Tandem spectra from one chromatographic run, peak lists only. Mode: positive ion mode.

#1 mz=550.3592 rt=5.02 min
# ABUNDANT, over 30%
129.0900, 135.0822, 139.0456, 183.0242, 195.0962, 217.0964, 245.0685, 257.7770, 293.0972, 312.1709, 376.2584, 410.2442, 526.9922, 547.3331

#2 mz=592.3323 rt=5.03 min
# ABUNDANT, over 30%
227.1270, 401.2119, 439.2604, 557.2985
# LESS ABUNDANT, 5 to 30%
97.0991, 157.0891, 199.0981, 245.1345, 387.2019, 399.2371, 402.2291, 415.2328, 539.2883, 592.3325

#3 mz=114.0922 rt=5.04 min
# ABUNDANT, over 30%
114.0924
# LESS ABUNDANT, 5 to 30%
91.5394, 107.5074

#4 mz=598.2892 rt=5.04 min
# ABUNDANT, over 30%
85.0345, 94.8730, 151.0721, 205.1236, 281.1997, 410.1867, 423.2033, 437.2127, 509.2457, 513.2506, 538.2876, 595.3327, 596.3505, 598.2916

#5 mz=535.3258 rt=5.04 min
# ABUNDANT, over 30%
111.0796, 140.0696, 151.1160, 164.0272, 177.1631, 184.0783, 189.1637, 197.1005, 205.0865, 246.1370, 319.1591, 335.1882, 533.3094, 535.3282

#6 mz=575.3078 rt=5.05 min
# ABUNDANT, over 30%
199.0964, 227.1299, 246.1383, 387.2049, 415.2320, 557.2947
# LESS ABUNDANT, 5 to 30%
155.1059, 213.1082, 245.1335, 374.2445, 397.2201, 540.3701, 573.3510, 575.3156

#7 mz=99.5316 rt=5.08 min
# ABUNDANT, over 30%
80.9903, 97.0268

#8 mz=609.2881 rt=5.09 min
# ABUNDANT, over 30%
165.0908, 573.3871, 607.2994, 607.3370, 609.2930
# LESS ABUNDANT, 5 to 30%
93.0732, 127.0740, 265.0863, 295.1465, 328.1626, 329.1701, 505.6815, 537.3338, 607.4489

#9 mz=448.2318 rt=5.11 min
# ABUNDANT, over 30%
133.0655, 297.1327, 298.1375
# LESS ABUNDANT, 5 to 30%
109.1046, 110.0994, 111.0443, 134.0671, 135.0856, 139.0785, 165.2082, 279.1268, 353.0852, 399.2025, 440.2352

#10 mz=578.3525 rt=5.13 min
# ABUNDANT, over 30%
200.1415, 227.1264, 245.1363, 249.1465, 267.1823, 307.2032, 355.2108, 361.2036, 373.2258, 387.2400, 415.2341, 525.3017, 526.3534, 543.3138

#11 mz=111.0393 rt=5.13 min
# ABUNDANT, over 30%
87.0036, 88.0190, 97.0286, 99.9464
# LESS ABUNDANT, 5 to 30%
99.0066

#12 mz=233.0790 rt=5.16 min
# ABUNDANT, over 30%
117.0906, 207.1357, 212.1034, 215.0989, 218.1095, 233.0796
# LESS ABUNDANT, 5 to 30%
203.0561, 209.0744

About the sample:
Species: Homo sapiens
Acquired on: maXis
Sample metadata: method: C18 reverse phase, ESI positive, maXis; clinical group: healthy; material: skin swab; extract: ethanol-water (1:1)
Project: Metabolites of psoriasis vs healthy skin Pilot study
